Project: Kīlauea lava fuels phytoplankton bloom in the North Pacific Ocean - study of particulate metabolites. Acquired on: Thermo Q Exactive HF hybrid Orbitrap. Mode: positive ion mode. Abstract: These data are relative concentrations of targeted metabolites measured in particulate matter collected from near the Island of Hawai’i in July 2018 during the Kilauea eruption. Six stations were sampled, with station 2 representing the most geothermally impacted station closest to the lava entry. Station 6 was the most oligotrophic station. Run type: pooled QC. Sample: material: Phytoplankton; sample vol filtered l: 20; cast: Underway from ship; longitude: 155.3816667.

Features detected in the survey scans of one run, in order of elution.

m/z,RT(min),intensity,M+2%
360.1906,6.32,4.6e4,-
102.0432,6.33,3.5e4,-
141.9834,6.34,6.1e4,-
111.5220,6.34,4.9e4,-
94.5459,6.35,1.2e5,-
459.2339,6.35,4.5e4,-
198.1489,6.37,8.8e4,-
102.0274,6.37,7.9e4,-
144.9702,6.37,3.5e4,-
216.1595,6.37,7.0e4,-
141.9835,6.37,4.5e4,-
296.1412,6.38,8.0e4,-
111.0206,6.38,5.8e5,-
156.9907,6.39,2.5e5,-
167.5484,6.39,8.4e4,-
169.0088,6.39,5.7e4,-
197.0200,6.39,3.8e4,-
209.0768,6.40,7.8e4,-
95.0496,6.41,4.4e5,-
188.5634,6.41,2.2e5,-
470.9428,6.41,4.5e4,-
99.0140,6.41,3.2e4,-
123.0459,6.42,1.6e5,-
188.5635,6.42,2.1e5,-
95.0496,6.43,4.4e5,-
95.0444,6.43,2.8e5,-
94.5461,6.43,1.8e5,-
180.0730,6.43,1.8e5,-
192.0618,6.43,1.5e5,-
94.5472,6.43,1.4e5,-
102.0917,6.43,7.1e4,-
192.9763,6.43,3.1e4,-
111.5370,6.43,5.2e4,-
113.0170,6.43,4.6e4,-
99.0141,6.43,3.5e4,-
111.0920,6.44,9.1e4,-
202.1434,6.44,5.7e4,-
190.9826,6.44,3.1e4,-
222.6291,6.45,5.8e4,-
188.5634,6.46,2.2e5,-
